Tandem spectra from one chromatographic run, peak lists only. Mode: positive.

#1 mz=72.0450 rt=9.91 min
72.045 = 51.2
70.066 = 4.7
57.058 = 39.0
56.050 = 7.5
55.055 = 100.0
55.019 = 10.4
54.035 = 5.7
53.039 = 4.5

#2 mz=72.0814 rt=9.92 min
72.081 = 100.0
70.066 = 1.2
57.058 = 10.2
56.050 = 2.5
55.055 = 29.2
55.019 = 3.7
54.035 = 1.3

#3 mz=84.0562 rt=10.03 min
84.056 = 58.6
57.054 = 100.0
56.050 = 51.9

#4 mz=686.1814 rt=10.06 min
429.088 = 16.5
373.081 = 6.2
371.100 = 29.1
359.027 = 10.9
355.069 = 83.0
299.061 = 80.9
297.082 = 14.1
285.009 = 33.8
283.030 = 27.9
281.051 = 11.9
268.978 = 17.8
266.999 = 19.5
227.023 = 19.7
225.043 = 100.0
223.064 = 40.1
167.055 = 8.2
149.045 = 6.4
114.073 = 23.1
91.058 = 68.9
73.047 = 36.8

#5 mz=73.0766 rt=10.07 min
73.077 = 100.0
56.050 = 56.5

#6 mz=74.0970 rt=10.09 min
74.097 = 100.0
57.034 = 4.4
56.050 = 68.2

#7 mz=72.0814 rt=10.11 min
72.081 = 100.0
70.066 = 1.4
57.058 = 10.6
56.050 = 1.8
55.055 = 27.0
55.019 = 3.1
54.035 = 1.2

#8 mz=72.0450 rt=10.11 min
72.045 = 46.9
57.058 = 42.5
56.050 = 7.3
55.055 = 100.0
55.019 = 10.3
53.039 = 5.1

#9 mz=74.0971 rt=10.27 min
74.097 = 100.0
57.034 = 3.5
56.050 = 58.9

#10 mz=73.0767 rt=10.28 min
73.077 = 100.0
58.061 = 2.9
56.050 = 55.8

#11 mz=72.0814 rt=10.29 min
72.081 = 100.0
70.066 = 1.0
57.058 = 10.3
56.050 = 1.6
55.055 = 24.3
55.019 = 2.7
54.034 = 1.0
53.039 = 1.0

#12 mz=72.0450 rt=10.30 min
72.045 = 46.3
70.066 = 4.7
57.058 = 39.2
56.050 = 7.8
55.055 = 100.0
55.019 = 13.7
54.035 = 4.1

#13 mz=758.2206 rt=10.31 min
503.104 = 13.0
429.087 = 22.1
415.036 = 15.6
359.028 = 29.9
355.069 = 16.4
344.975 = 16.4
342.997 = 6.5
299.061 = 100.0
285.008 = 13.2
283.029 = 16.6
281.051 = 11.2
268.978 = 5.8
266.999 = 11.1
239.094 = 24.1
225.043 = 31.7
221.084 = 11.3
167.055 = 43.2
149.045 = 21.0
114.074 = 28.3
91.058 = 83.9
73.047 = 40.4

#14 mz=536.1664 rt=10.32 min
503.108 = 11.2
415.035 = 22.2
359.028 = 6.4
344.975 = 20.1
299.061 = 100.0
283.029 = 16.1
281.050 = 12.4
266.998 = 15.9
239.095 = 9.0
225.043 = 14.1
190.071 = 8.0
167.055 = 42.0
149.045 = 22.9
114.073 = 14.8
91.058 = 45.4
73.047 = 22.3

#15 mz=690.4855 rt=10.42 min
690.476 = 11.5
655.469 = 10.2
428.364 = 100.0
217.122 = 20.9
205.122 = 8.6
204.114 = 7.4
203.107 = 37.9
189.091 = 18.0
188.082 = 8.8
177.091 = 9.6
176.083 = 15.0
175.075 = 21.1
165.091 = 51.7
164.083 = 19.9
161.059 = 7.7
151.075 = 6.4
136.088 = 5.9
69.977 = 9.3

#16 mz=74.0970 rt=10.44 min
74.097 = 100.0
57.071 = 2.2
57.034 = 3.2
56.050 = 50.5

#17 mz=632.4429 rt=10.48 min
632.436 = 11.4
587.440 = 38.1
531.377 = 17.2
475.316 = 24.7
474.313 = 5.5
428.364 = 100.0
419.253 = 18.6
418.249 = 11.7
363.189 = 12.2
307.129 = 5.9
251.066 = 6.4
250.062 = 18.8
217.122 = 18.0
204.078 = 12.8
203.107 = 27.3
189.091 = 14.1
176.082 = 6.3
175.075 = 12.6
165.091 = 37.8
164.083 = 13.6
161.059 = 12.5
57.071 = 5.6

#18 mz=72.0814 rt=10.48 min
72.081 = 100.0
70.066 = 1.0
57.058 = 10.2
56.050 = 2.0
55.055 = 25.3
55.019 = 3.5
53.039 = 1.2

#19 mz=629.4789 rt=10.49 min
586.437 = 100.0
530.375 = 63.3
474.312 = 95.3
418.250 = 89.2
362.187 = 53.7
306.125 = 61.9
282.163 = 4.6
250.062 = 70.6
226.099 = 10.4
184.052 = 4.3
174.030 = 4.2
170.036 = 14.6
147.116 = 4.4
57.071 = 33.2

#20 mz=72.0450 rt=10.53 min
72.045 = 36.2
70.066 = 5.4
57.058 = 42.1
56.050 = 8.0
55.055 = 100.0
55.019 = 15.1

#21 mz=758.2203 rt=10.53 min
503.107 = 17.0
429.088 = 24.0
415.036 = 16.7
359.028 = 27.8
355.069 = 20.5
344.976 = 15.6
299.061 = 100.0
285.009 = 9.4
283.030 = 15.5
281.050 = 16.0
268.978 = 6.2
266.999 = 10.7
239.095 = 23.7
227.022 = 6.9
225.043 = 31.9
221.084 = 7.8
190.071 = 6.5
167.055 = 44.6
149.045 = 27.2
114.073 = 32.4
91.058 = 86.2
73.047 = 43.8

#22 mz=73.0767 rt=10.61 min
73.077 = 100.0
56.050 = 67.1

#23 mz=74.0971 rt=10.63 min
74.097 = 100.0
57.034 = 2.8
56.050 = 39.6

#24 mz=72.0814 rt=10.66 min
72.081 = 100.0
70.066 = 1.3
57.058 = 10.2
56.050 = 2.1
55.055 = 27.5
55.019 = 4.9
53.039 = 1.2

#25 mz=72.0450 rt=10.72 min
72.045 = 36.8
70.066 = 4.7
57.058 = 38.7
56.050 = 6.4
55.055 = 100.0
55.019 = 14.2
53.039 = 4.1

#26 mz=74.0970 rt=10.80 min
74.097 = 100.0
57.070 = 1.7
57.034 = 1.7
56.050 = 34.8

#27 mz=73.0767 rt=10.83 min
73.077 = 100.0
56.050 = 72.3

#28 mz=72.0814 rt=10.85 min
72.081 = 100.0
70.066 = 1.3
57.058 = 10.9
56.050 = 1.8
55.055 = 27.0
55.019 = 4.6
53.039 = 1.4

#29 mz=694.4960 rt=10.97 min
663.451 = 48.4
607.390 = 54.4
551.329 = 23.1
495.265 = 59.0
439.203 = 74.6
383.140 = 42.7
327.077 = 100.0
251.046 = 13.4
57.071 = 39.0

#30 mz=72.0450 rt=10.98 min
72.045 = 47.9
70.066 = 4.6
57.058 = 41.1
56.050 = 6.6
55.055 = 100.0
55.019 = 22.0

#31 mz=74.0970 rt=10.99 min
74.097 = 100.0
57.034 = 2.5
56.050 = 42.0

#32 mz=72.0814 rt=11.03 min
72.081 = 100.0
70.066 = 1.4
57.058 = 11.7
56.050 = 2.3
55.055 = 26.8
55.019 = 7.5
53.039 = 1.2

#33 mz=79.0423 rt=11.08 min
79.042 = 15.5
52.019 = 100.0

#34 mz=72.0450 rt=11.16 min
72.045 = 38.4
70.066 = 4.0
57.058 = 44.7
56.050 = 7.2
55.055 = 100.0
55.019 = 19.8

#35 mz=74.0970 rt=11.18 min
74.097 = 100.0
57.071 = 1.5
57.034 = 2.3
56.050 = 37.0

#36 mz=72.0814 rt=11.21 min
72.081 = 100.0
70.066 = 1.2
57.058 = 11.3
56.050 = 1.7
55.055 = 27.6
55.019 = 6.1

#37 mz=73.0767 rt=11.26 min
73.077 = 100.0
56.050 = 79.8

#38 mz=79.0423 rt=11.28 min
79.042 = 12.7
52.019 = 100.0

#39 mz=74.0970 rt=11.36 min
74.097 = 100.0
57.071 = 1.5
57.034 = 2.3
56.050 = 34.7

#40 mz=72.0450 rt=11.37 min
72.045 = 34.6
70.066 = 4.3
57.058 = 40.4
56.050 = 6.6
55.055 = 100.0
55.019 = 19.0

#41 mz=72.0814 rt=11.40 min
72.081 = 100.0
70.066 = 1.5
57.058 = 11.0
56.050 = 1.9
55.055 = 29.0
55.019 = 6.4

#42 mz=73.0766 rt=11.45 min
73.077 = 100.0
56.050 = 75.9

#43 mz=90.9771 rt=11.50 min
83.108 = 40.6
70.936 = 100.0
65.039 = 52.8

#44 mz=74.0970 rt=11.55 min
74.097 = 100.0
57.071 = 1.5
57.034 = 1.7
56.050 = 29.5

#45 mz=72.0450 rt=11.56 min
72.045 = 35.6
70.066 = 4.1
57.058 = 41.0
56.050 = 6.6
55.055 = 100.0
55.019 = 20.2
53.039 = 4.3

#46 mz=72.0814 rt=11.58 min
72.081 = 100.0
57.058 = 12.1
56.050 = 1.8
55.055 = 31.2
55.019 = 7.2

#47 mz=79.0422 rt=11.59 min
79.042 = 20.2
52.019 = 100.0

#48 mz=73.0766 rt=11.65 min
73.077 = 100.0
56.050 = 85.4

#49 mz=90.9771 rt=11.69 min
75.009 = 70.3
65.039 = 70.4
64.019 = 100.0

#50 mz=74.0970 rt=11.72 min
74.097 = 100.0
57.034 = 2.1
56.050 = 28.1

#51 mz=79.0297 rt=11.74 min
79.030 = 14.6
52.019 = 100.0

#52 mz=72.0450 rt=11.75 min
72.045 = 34.7
70.066 = 4.7
57.058 = 42.5
56.050 = 7.8
55.055 = 100.0
55.019 = 25.9
53.039 = 4.0

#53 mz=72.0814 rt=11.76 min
72.081 = 100.0
70.066 = 1.7
57.058 = 11.0
56.050 = 2.4
55.055 = 27.6
55.019 = 6.8
53.039 = 1.2

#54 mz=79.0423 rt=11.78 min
79.042 = 19.3
66.034 = 4.4
52.019 = 100.0

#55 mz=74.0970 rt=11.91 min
74.097 = 100.0
57.034 = 1.8
56.050 = 28.0

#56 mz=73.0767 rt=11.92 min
73.077 = 100.0
56.050 = 90.6

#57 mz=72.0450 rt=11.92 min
72.045 = 34.2
70.066 = 4.5
57.058 = 38.0
56.050 = 7.7
55.055 = 100.0
55.019 = 21.0
53.039 = 4.6

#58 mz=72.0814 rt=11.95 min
72.081 = 100.0
70.066 = 1.3
57.058 = 11.2
56.050 = 2.1
55.055 = 28.3
55.019 = 5.4

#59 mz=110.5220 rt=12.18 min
99.014 = 4.7
97.010 = 13.1
96.010 = 11.3
90.948 = 4.1
88.005 = 28.3
87.004 = 100.0
77.999 = 12.4
72.938 = 7.6

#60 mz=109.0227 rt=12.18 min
109.023 = 4.6
98.014 = 12.1
95.012 = 8.5
86.007 = 100.0
77.002 = 13.0
74.998 = 4.2
70.942 = 5.2

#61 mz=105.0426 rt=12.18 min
105.045 = 5.1
93.024 = 5.5
90.020 = 8.1
81.015 = 22.4
63.929 = 5.7
60.958 = 100.0

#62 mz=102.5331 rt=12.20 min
88.024 = 16.8
79.018 = 41.5
70.013 = 6.7
56.965 = 100.0

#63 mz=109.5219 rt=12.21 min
96.010 = 9.9
87.004 = 100.0
86.007 = 4.5
77.999 = 13.2
72.938 = 4.3

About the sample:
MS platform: Q Exactive Plus
Study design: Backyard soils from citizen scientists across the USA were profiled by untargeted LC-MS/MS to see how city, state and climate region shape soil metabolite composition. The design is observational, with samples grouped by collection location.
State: OK
Method: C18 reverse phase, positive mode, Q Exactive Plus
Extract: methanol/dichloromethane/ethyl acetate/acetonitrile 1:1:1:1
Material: backyard soil
Setting: city: McLoud
Title: Universtiy of Oklahoma USA soils 2019
